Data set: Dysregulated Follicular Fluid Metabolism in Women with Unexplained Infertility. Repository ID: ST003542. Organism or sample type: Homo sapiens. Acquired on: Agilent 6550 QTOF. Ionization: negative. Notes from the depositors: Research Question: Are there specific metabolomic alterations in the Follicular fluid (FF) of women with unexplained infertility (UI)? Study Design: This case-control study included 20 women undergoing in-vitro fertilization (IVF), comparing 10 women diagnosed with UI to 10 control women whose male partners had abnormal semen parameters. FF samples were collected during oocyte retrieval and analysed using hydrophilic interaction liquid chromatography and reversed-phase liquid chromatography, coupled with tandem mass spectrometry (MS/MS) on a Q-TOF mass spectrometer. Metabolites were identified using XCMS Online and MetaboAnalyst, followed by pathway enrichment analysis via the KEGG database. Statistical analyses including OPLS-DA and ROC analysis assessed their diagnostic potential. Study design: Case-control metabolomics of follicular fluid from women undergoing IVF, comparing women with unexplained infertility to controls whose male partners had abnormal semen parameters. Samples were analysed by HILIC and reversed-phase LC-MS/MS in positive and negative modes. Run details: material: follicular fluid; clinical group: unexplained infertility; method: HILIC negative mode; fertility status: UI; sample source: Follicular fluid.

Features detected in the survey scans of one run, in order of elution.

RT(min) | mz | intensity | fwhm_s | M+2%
20.48 | 640.9927 | 1.1e3 | 100 | -
20.48 | 999.0130 | 1.0e3 | 12 | -
20.48 | 277.0469 | 9.1e2 | 160 | -
20.48 | 741.0035 | 8.3e2 | 40 | -
20.48 | 383.1714 | 7.8e2 | 52 | -
20.55 | 761.0036 | 1.3e3 | 72 | -
20.55 | 819.0130 | 1.3e3 | 47 | -
20.55 | 558.9936 | 1.3e3 | 52 | -
20.55 | 656.9963 | 1.3e3 | 90 | -
20.55 | 801.0102 | 1.3e3 | 68 | -
20.55 | 719.0049 | 1.3e3 | 119 | -
20.55 | 690.9947 | 1.3e3 | 45 | -
20.55 | 881.0133 | 1.2e3 | 83 | -
20.55 | 450.9809 | 1.2e3 | 38 | -
20.55 | 646.9952 | 1.1e3 | 20 | -
20.55 | 833.0141 | 1.1e3 | 154 | -
20.55 | 472.9865 | 1.1e3 | 19 | -
20.55 | 669.0032 | 1.0e3 | 59 | -
20.55 | 428.9869 | 1.0e3 | 22 | -
20.55 | 662.9964 | 9.8e2 | 35 | -
20.55 | 554.9898 | 9.7e2 | 22 | -
20.55 | 914.0167 | 8.8e2 | 22 | -
20.55 | 784.0062 | 8.6e2 | 20 | -
20.55 | 474.9939 | 8.4e2 | 26 | -
20.55 | 461.1589 | 8.4e2 | 121 | -
20.58 | 327.1851 | 1.5e3 | 27 | -
20.58 | 660.9968 | 1.5e3 | 56 | -
20.58 | 514.9880 | 1.5e3 | 47 | -
20.58 | 693.0024 | 1.5e3 | 81 | -
20.58 | 422.9850 | 1.4e3 | 28 | -
20.58 | 596.9907 | 1.4e3 | 54 | -
20.58 | 704.9998 | 1.4e3 | 24 | -
20.58 | 526.9937 | 1.3e3 | 45 | -
20.58 | 544.9928 | 1.3e3 | 45 | -
20.58 | 677.0025 | 1.3e3 | 61 | -
20.58 | 528.9919 | 1.3e3 | 55 | -
20.58 | 602.9930 | 1.3e3 | 50 | -
20.58 | 743.0058 | 1.3e3 | 226 | -
20.58 | 703.0056 | 1.3e3 | 153 | -
20.58 | 628.9921 | 1.3e3 | 88 | -
20.58 | 594.9930 | 1.3e3 | 48 | -
20.58 | 857.0070 | 1.2e3 | 33 | -
20.58 | 622.9976 | 1.2e3 | 54 | -
20.58 | 638.9988 | 1.2e3 | 119 | -
20.58 | 592.9978 | 1.2e3 | 115 | -
20.58 | 843.0062 | 1.2e3 | 50 | -
20.58 | 707.0050 | 1.2e3 | 194 | -
20.58 | 739.0036 | 1.2e3 | 129 | -
20.58 | 564.9878 | 1.2e3 | 42 | -
20.58 | 590.9943 | 1.2e3 | 53 | -
20.58 | 708.9990 | 1.2e3 | 25 | -
20.58 | 532.9815 | 1.1e3 | 25 | -
20.58 | 634.9929 | 1.1e3 | 22 | -
20.58 | 614.9866 | 1.1e3 | 34 | -
20.58 | 689.0038 | 1.1e3 | 162 | -
20.58 | 552.9850 | 1.1e3 | 28 | -
20.58 | 588.9941 | 1.1e3 | 50 | -
20.58 | 767.0003 | 1.1e3 | 37 | -
20.58 | 522.9795 | 1.0e3 | 13 | -
20.58 | 630.9936 | 9.9e2 | 34 | -
20.58 | 582.9899 | 9.6e2 | 49 | -
20.58 | 732.0083 | 9.2e2 | 23 | -
20.58 | 836.0147 | 8.0e2 | 22 | -
20.62 | 406.9728 | 1.5e3 | 32 | -
20.62 | 356.9761 | 1.4e3 | 28 | -
20.62 | 616.9930 | 1.4e3 | 25 | -
20.62 | 805.0087 | 1.3e3 | 84 | -
20.62 | 687.0020 | 1.3e3 | 68 | -
20.62 | 678.9973 | 1.3e3 | 28 | -
20.62 | 672.9994 | 1.3e3 | 132 | -
20.62 | 504.9898 | 1.3e3 | 36 | -
20.62 | 610.9975 | 1.3e3 | 123 | -
20.62 | 462.9865 | 1.2e3 | 35 | -
20.62 | 701.0035 | 1.2e3 | 79 | -
20.62 | 667.0049 | 1.2e3 | 42 | -
20.62 | 576.9934 | 1.2e3 | 66 | -
20.62 | 797.0127 | 1.2e3 | 187 | -
20.62 | 680.9993 | 1.2e3 | 42 | -
20.62 | 580.9921 | 1.2e3 | 22 | -
20.62 | 574.9939 | 1.2e3 | 43 | -
20.62 | 608.9975 | 1.2e3 | 47 | -
20.62 | 444.9861 | 1.2e3 | 19 | -
20.62 | 612.9953 | 1.2e3 | 47 | -
20.62 | 867.0164 | 1.2e3 | 194 | -
20.62 | 430.9891 | 1.1e3 | 39 | -
20.62 | 733.0044 | 1.1e3 | 109 | -
20.62 | 418.9765 | 1.1e3 | 27 | -
20.62 | 789.0108 | 1.1e3 | 67 | -
20.62 | 674.9972 | 1.1e3 | 128 | -
20.62 | 729.0026 | 1.1e3 | 44 | -
20.62 | 562.9931 | 1.1e3 | 17 | -
20.62 | 542.9916 | 1.0e3 | 17 | -
20.62 | 556.9910 | 1.0e3 | 22 | -
20.62 | 508.9931 | 9.9e2 | 41 | -
20.62 | 981.0090 | 9.8e2 | 32 | -
20.62 | 572.9960 | 9.8e2 | 89 | -
20.62 | 490.9826 | 8.3e2 | 25 | -
20.62 | 814.0132 | 8.2e2 | 33 | -
20.62 | 506.9868 | 8.2e2 | 20 | -
20.62 | 880.0185 | 7.7e2 | 35 | -
20.71 | 534.9892 | 1.4e3 | 44 | -
20.71 | 889.0162 | 1.3e3 | 83 | -
20.71 | 793.0070 | 1.3e3 | 87 | 92
20.71 | 839.0104 | 1.2e3 | 58 | -
20.71 | 606.9971 | 1.2e3 | 69 | -
20.71 | 685.0029 | 1.2e3 | 141 | -
20.71 | 809.0029 | 1.2e3 | 68 | -
20.71 | 723.0028 | 1.2e3 | 73 | -
20.71 | 753.0044 | 1.2e3 | 132 | -
20.71 | 713.0046 | 1.2e3 | 90 | -
20.71 | 771.0054 | 1.2e3 | 172 | -
20.71 | 640.9991 | 1.1e3 | 73 | -
20.71 | 616.0376 | 1.1e3 | 27 | -
20.71 | 649.0039 | 1.1e3 | 96 | -
20.71 | 486.9981 | 1.1e3 | 85 | -
20.71 | 494.9940 | 1.0e3 | 39 | -
20.71 | 492.9920 | 1.0e3 | 60 | -
20.71 | 412.9866 | 1.0e3 | 23 | -
20.71 | 619.0018 | 1.0e3 | 81 | -
20.71 | 476.9886 | 1.0e3 | 21 | -
20.71 | 394.9903 | 1.0e3 | 33 | -
20.71 | 410.9852 | 9.9e2 | 31 | -
20.71 | 854.0159 | 8.5e2 | 27 | -
20.75 | 584.9940 | 1.5e3 | 50 | -
20.75 | 340.9814 | 1.5e3 | 53 | -
20.75 | 320.9903 | 1.5e3 | 35 | -
20.75 | 767.0093 | 1.3e3 | 62 | 97
20.75 | 446.9957 | 1.3e3 | 31 | -
20.75 | 869.0109 | 1.3e3 | 61 | -
20.75 | 827.0109 | 1.3e3 | 65 | -
20.75 | 516.9936 | 1.3e3 | 23 | -
20.75 | 857.0153 | 1.3e3 | 70 | -
20.75 | 749.0072 | 1.3e3 | 109 | -
20.75 | 658.9990 | 1.3e3 | 69 | -
20.75 | 626.9952 | 1.3e3 | 29 | -
20.75 | 380.9861 | 1.3e3 | 41 | -
20.75 | 442.9891 | 1.2e3 | 19 | -
20.75 | 566.9919 | 1.2e3 | 23 | -
20.75 | 785.0073 | 1.2e3 | 57 | -
20.75 | 426.9931 | 1.2e3 | 43 | -
20.75 | 654.9988 | 1.2e3 | 72 | -
20.75 | 560.9945 | 1.2e3 | 70 | -
20.75 | 556.9995 | 1.1e3 | 50 | -
20.75 | 775.0030 | 1.1e3 | 138 | -
20.75 | 652.9963 | 1.1e3 | 37 | -
20.75 | 758.9999 | 1.1e3 | 74 | -
20.75 | 396.9931 | 1.1e3 | 13 | -
20.75 | 715.0016 | 1.1e3 | 63 | -
20.75 | 548.9960 | 1.1e3 | 54 | -
20.75 | 752.0088 | 8.7e2 | 21 | -
20.75 | 712.0098 | 7.8e2 | 29 | -
20.76 | 266.9835 | 1.4e3 | 83 | -
20.76 | 352.9894 | 1.4e3 | 30 | -
20.76 | 598.9953 | 1.4e3 | 69 | -
20.76 | 402.9930 | 1.4e3 | 82 | -
20.76 | 919.0155 | 1.3e3 | 78 | -
20.76 | 699.0046 | 1.3e3 | 138 | -
20.76 | 512.9915 | 1.3e3 | 51 | -
20.76 | 745.0045 | 1.3e3 | 47 | -
20.76 | 709.0103 | 1.3e3 | 32 | -
20.76 | 454.9910 | 1.2e3 | 40 | -
20.76 | 735.0057 | 1.2e3 | 95 | -
20.76 | 478.9947 | 1.2e3 | 74 | -
20.76 | 682.9962 | 1.2e3 | 20 | -
20.76 | 747.0092 | 1.2e3 | 86 | -
20.76 | 306.9811 | 1.1e3 | 26 | -
20.76 | 398.9838 | 1.1e3 | 23 | -
20.76 | 524.9933 | 1.1e3 | 31 | -
20.76 | 633.0035 | 1.1e3 | 14 | -
20.76 | 123.8989 | 1.1e3 | 14 | -
20.76 | 488.9858 | 1.1e3 | 27 | -
20.76 | 327.0129 | 1.1e3 | 29 | -
20.76 | 696.9974 | 1.1e3 | 167 | -
20.76 | 571.0011 | 1.0e3 | 21 | -
20.76 | 532.9939 | 9.9e2 | 15 | -
20.76 | 586.9990 | 9.9e2 | 87 | -
20.76 | 334.9845 | 9.5e2 | 18 | -
20.76 | 322.9888 | 9.4e2 | 22 | -
20.76 | 816.0170 | 9.1e2 | 20 | -
20.76 | 894.0229 | 8.9e2 | 17 | -
20.76 | 930.0208 | 8.8e2 | 29 | -
20.76 | 868.0248 | 8.5e2 | 14 | -
20.76 | 820.0110 | 8.2e2 | 34 | -
20.76 | 812.0162 | 7.9e2 | 32 | -
20.79 | 278.9844 | 1.5e3 | 32 | -
20.79 | 546.9939 | 1.4e3 | 105 | -
20.79 | 725.0063 | 1.4e3 | 195 | -
20.79 | 865.0157 | 1.3e3 | 153 | -
20.79 | 434.9967 | 1.3e3 | 23 | -
20.79 | 695.0022 | 1.3e3 | 68 | -
20.79 | 642.9985 | 1.3e3 | 77 | -
20.79 | 496.9928 | 1.3e3 | 56 | -
20.79 | 781.0071 | 1.2e3 | 86 | -
20.79 | 813.0078 | 1.2e3 | 53 | -
20.79 | 562.9971 | 1.2e3 | 31 | -
20.79 | 763.0087 | 1.1e3 | 155 | -
20.79 | 765.0090 | 1.1e3 | 88 | -
20.79 | 153.9890 | 1.1e3 | 11 | -
20.79 | 823.0090 | 1.1e3 | 126 | -
20.79 | 580.9981 | 1.1e3 | 24 | -
20.79 | 538.9921 | 1.0e3 | 40 | -
20.79 | 922.0252 | 9.1e2 | 33 | -
20.79 | 906.0196 | 8.2e2 | 25 | -
20.87 | 290.9831 | 1.4e3 | 32 | -
20.87 | 731.0091 | 1.4e3 | 181 | -
20.87 | 875.0168 | 1.3e3 | 153 | 96
20.87 | 849.0088 | 1.2e3 | 85 | -
20.87 | 945.0118 | 1.2e3 | 76 | -
20.87 | 751.0060 | 1.1e3 | 95 | -
20.87 | 605.0006 | 1.1e3 | 221 | -
20.87 | 530.9937 | 1.1e3 | 44 | -
20.87 | 717.0054 | 1.1e3 | 141 | -
20.87 | 510.9974 | 1.0e3 | 39 | -
20.87 | 600.9992 | 1.0e3 | 55 | -
20.87 | 236.9757 | 1.0e3 | 15 | -
20.87 | 708.0155 | 1.0e3 | 22 | -
20.87 | 236.1008 | 9.8e2 | 63 | -
20.87 | 564.9933 | 9.6e2 | 20 | -
20.87 | 872.0197 | 8.2e2 | 28 | -
20.87 | 998.0285 | 7.8e2 | 36 | -
20.91 | 937.0202 | 1.5e3 | 66 | -
20.91 | 853.0128 | 1.3e3 | 87 | -
20.91 | 895.0132 | 1.3e3 | 83 | -
20.91 | 977.0229 | 1.3e3 | 81 | -
20.91 | 620.9985 | 1.2e3 | 145 | -
20.91 | 821.0146 | 1.2e3 | 186 | -
20.91 | 681.0021 | 1.2e3 | 20 | -
20.91 | 645.0009 | 1.2e3 | 81 | -
20.91 | 811.0088 | 1.2e3 | 106 | -
20.91 | 664.9962 | 9.9e2 | 49 | -
20.91 | 952.0255 | 9.4e2 | 55 | -
20.91 | 976.0251 | 9.1e2 | 74 | -
20.91 | 384.9939 | 8.6e2 | 21 | -
20.91 | 632.9978 | 8.5e2 | 91 | -
20.91 | 848.0196 | 7.9e2 | 20 | -
20.93 | 314.9958 | 1.5e3 | 18 | -
20.93 | 901.0138 | 1.4e3 | 53 | 98
20.93 | 799.0148 | 1.4e3 | 53 | -
20.93 | 963.0209 | 1.4e3 | 79 | -
20.93 | 234.9811 | 1.3e3 | 16 | -
20.93 | 935.0139 | 1.3e3 | 43 | -
20.93 | 947.0215 | 1.3e3 | 152 | -
20.93 | 593.0021 | 1.3e3 | 52 | -
20.93 | 466.9943 | 1.2e3 | 50 | -
20.93 | 841.0058 | 1.2e3 | 43 | -
20.93 | 863.0140 | 1.2e3 | 114 | -
20.93 | 891.0190 | 1.2e3 | 93 | -
20.93 | 787.0074 | 1.2e3 | 139 | -
20.93 | 614.9933 | 1.1e3 | 12 | -
20.93 | 498.9932 | 9.8e2 | 19 | -
20.93 | 958.0258 | 9.2e2 | 52 | -
20.93 | 422.9903 | 9.2e2 | 15 | -
20.93 | 522.9875 | 8.8e2 | 23 | -
20.93 | 886.0225 | 8.7e2 | 39 | -
20.93 | 926.0228 | 8.7e2 | 12 | -
20.93 | 318.0549 | 8.5e2 | 15 | -
20.93 | 476.9977 | 8.4e2 | 12 | -
20.93 | 988.0303 | 8.1e2 | 22 | -
20.93 | 315.9983 | 8.1e2 | 16 | -
20.95 | 927.0233 | 1.5e3 | 143 | -
20.95 | 971.0260 | 1.5e3 | 130 | 98
20.95 | 989.0271 | 1.4e3 | 145 | -
20.95 | 931.0188 | 1.4e3 | 51 | -
20.95 | 386.1420 | 1.4e3 | 293 | -
20.95 | 855.0118 | 1.4e3 | 106 | -
20.95 | 893.0142 | 1.3e3 | 64 | -
20.95 | 755.0051 | 1.3e3 | 129 | -
20.95 | 691.0028 | 1.3e3 | 45 | -
20.95 | 625.0021 | 1.3e3 | 32 | -
20.95 | 913.0123 | 1.2e3 | 19 | 98
20.95 | 705.0046 | 1.2e3 | 50 | -
20.95 | 899.0163 | 1.2e3 | 160 | -
20.95 | 745.0146 | 1.1e3 | 15 | -
20.95 | 542.9989 | 1.1e3 | 79 | -
20.95 | 727.0090 | 1.0e3 | 61 | -
20.95 | 637.0041 | 1.0e3 | 85 | -
20.95 | 416.9962 | 1.0e3 | 40 | -
20.95 | 954.0283 | 9.8e2 | 39 | -
20.95 | 663.0020 | 9.8e2 | 45 | -
20.95 | 934.0229 | 8.7e2 | 19 | -
20.95 | 536.9973 | 8.7e2 | 30 | -
20.95 | 890.0219 | 8.5e2 | 21 | -
20.95 | 828.0116 | 8.2e2 | 18 | -
20.95 | 830.0166 | 7.8e2 | 18 | -
21.00 | 961.0188 | 1.6e3 | 73 | -
21.00 | 993.0218 | 1.4e3 | 54 | 90
21.00 | 218.9837 | 1.4e3 | 23 | -
21.00 | 943.0232 | 1.3e3 | 156 | -
21.00 | 186.9796 | 1.3e3 | 11 | -
21.00 | 951.0186 | 1.3e3 | 97 | -
21.00 | 329.9934 | 1.3e3 | 23 | -
21.00 | 997.0270 | 1.3e3 | 160 | -
21.00 | 949.0191 | 1.3e3 | 76 | -
21.00 | 939.0221 | 1.3e3 | 115 | -
21.00 | 959.0194 | 1.3e3 | 65 | -
21.00 | 887.0182 | 1.3e3 | 80 | -
21.00 | 983.0257 | 1.2e3 | 146 | -
21.00 | 991.0264 | 1.2e3 | 119 | -
21.00 | 897.0198 | 1.2e3 | 150 | -
21.00 | 520.9914 | 1.2e3 | 20 | -
21.00 | 861.0105 | 1.1e3 | 75 | -
21.00 | 809.0114 | 1.1e3 | 52 | -
21.00 | 970.0234 | 9.3e2 | 14 | -
21.00 | 818.0141 | 8.9e2 | 21 | -
21.00 | 116.9926 | 8.7e2 | 10 | -
21.00 | 844.0216 | 8.6e2 | 15 | -
21.00 | 665.0070 | 8.6e2 | 65 | -
21.00 | 938.0260 | 8.0e2 | 11 | -
21.00 | 918.0226 | 7.9e2 | 19 | -
21.00 | 764.0113 | 7.3e2 | 21 | -
21.07 | 957.0252 | 1.3e3 | 139 | -
21.07 | 161.0065 | 1.3e3 | 12 | -
21.07 | 967.0191 | 1.3e3 | 72 | -
21.07 | 987.0241 | 1.3e3 | 84 | -
21.07 | 106.0019 | 1.3e3 | 10 | -
21.07 | 885.0131 | 1.3e3 | 61 | -
21.07 | 851.0111 | 1.2e3 | 131 | -
21.07 | 913.0169 | 1.2e3 | 60 | -
21.07 | 779.0057 | 1.2e3 | 57 | -
21.07 | 815.0125 | 1.1e3 | 150 | -
21.07 | 646.9921 | 1.0e3 | 11 | -
21.07 | 310.9892 | 8.7e2 | 21 | -
21.07 | 354.9919 | 8.3e2 | 14 | -
21.07 | 942.0254 | 8.0e2 | 45 | -
21.08 | 491.3335 | 1.3e3 | 10 | -
21.08 | 909.0199 | 1.3e3 | 158 | -
21.08 | 929.0179 | 1.2e3 | 67 | -
21.08 | 679.0027 | 1.1e3 | 62 | -
21.08 | 650.9013 | 9.2e2 | 15 | -
21.08 | 246.0522 | 8.4e2 | 22 | -
21.10 | 530.2011 | 1.1e3 | 263 | -
21.10 | 514.2016 | 8.0e2 | 25 | -
21.12 | 700.8995 | 1.2e3 | 11 | -
21.12 | 617.0061 | 8.0e2 | 11 | -
21.12 | 667.0086 | 7.5e2 | 9 | -
21.24 | 366.9348 | 1.3e3 | 16 | -
21.24 | 556.9936 | 8.0e2 | 12 | -
21.26 | 562.8634 | 1.3e3 | 8 | -
21.26 | 694.9511 | 1.2e3 | 8 | -
21.26 | 372.1255 | 1.2e3 | 22 | -
21.26 | 534.9136 | 1.1e3 | 12 | -
21.26 | 794.9441 | 1.0e3 | 11 | -
21.26 | 844.9412 | 8.9e2 | 9 | -
21.26 | 646.2359 | 7.9e2 | 18 | -
21.27 | 482.9849 | 8.4e2 | 12 | -
21.31 | 530.9697 | 1.3e3 | 7 | -
21.31 | 461.1584 | 8.9e2 | 24 | -
21.31 | 442.0988 | 7.4e2 | 14 | -
21.33 | 430.9747 | 1.4e3 | 10 | -
21.33 | 502.2027 | 1.2e3 | 279 | -
21.33 | 262.9847 | 1.2e3 | 7 | -
21.33 | 473.1645 | 9.5e2 | 31 | -
21.36 | 331.0929 | 1.5e3 | 32 | -
21.36 | 228.9865 | 1.1e3 | 12 | -
21.36 | 573.2424 | 9.9e2 | 23 | -
21.36 | 400.9913 | 9.8e2 | 38 | -
21.36 | 723.0111 | 9.5e2 | 46 | -
21.36 | 454.9942 | 8.9e2 | 46 | -
21.36 | 996.0263 | 7.7e2 | 12 | -
21.36 | 572.9955 | 7.0e2 | 29 | -
21.43 | 431.1653 | 1.4e3 | 240 | -
21.43 | 451.3183 | 1.2e3 | 30 | -
21.43 | 959.0298 | 1.2e3 | 62 | -
21.43 | 929.0262 | 1.1e3 | 96 | -
21.43 | 869.0225 | 1.1e3 | 63 | -
21.43 | 861.0222 | 1.1e3 | 38 | -
21.43 | 290.9847 | 1.1e3 | 41 | -
21.43 | 693.0096 | 1.0e3 | 42 | -
21.43 | 304.9866 | 9.8e2 | 53 | -
21.43 | 819.0148 | 9.5e2 | 62 | -
21.43 | 318.9853 | 9.1e2 | 21 | -
21.43 | 322.9880 | 9.0e2 | 22 | -
21.43 | 622.9978 | 8.5e2 | 22 | -
21.43 | 755.0187 | 8.4e2 | 23 | -
21.43 | 585.0020 | 8.3e2 | 58 | -
21.43 | 982.0277 | 7.6e2 | 21 | -
21.47 | 188.9948 | 1.5e3 | 24 | -
21.47 | 204.9865 | 1.4e3 | 56 | -
21.47 | 233.0022 | 1.4e3 | 12 | -
21.47 | 889.0233 | 1.3e3 | 34 | -
21.47 | 244.9820 | 1.2e3 | 33 | -
21.47 | 937.0302 | 1.1e3 | 69 | -
21.47 | 409.2602 | 1.1e3 | 14 | -
21.47 | 254.9840 | 1.1e3 | 41 | -
21.47 | 991.0347 | 1.1e3 | 26 | -
21.47 | 949.0324 | 1.1e3 | 69 | -
21.47 | 625.0033 | 1.0e3 | 22 | -
21.47 | 388.9895 | 9.6e2 | 24 | -
21.47 | 634.9993 | 8.9e2 | 25 | -
21.47 | 348.9915 | 8.8e2 | 39 | -
21.47 | 450.9959 | 8.7e2 | 16 | -
21.47 | 643.0033 | 8.6e2 | 15 | -
21.47 | 264.9876 | 8.6e2 | 19 | -
21.47 | 372.9848 | 8.4e2 | 27 | -
21.47 | 404.9994 | 8.3e2 | 30 | -
21.47 | 984.0276 | 8.1e2 | 26 | -
21.53 | 162.9981 | 1.5e3 | 56 | -
21.53 | 324.9760 | 1.4e3 | 10 | -
21.53 | 168.9864 | 1.3e3 | 26 | -
21.53 | 208.9803 | 1.2e3 | 15 | -
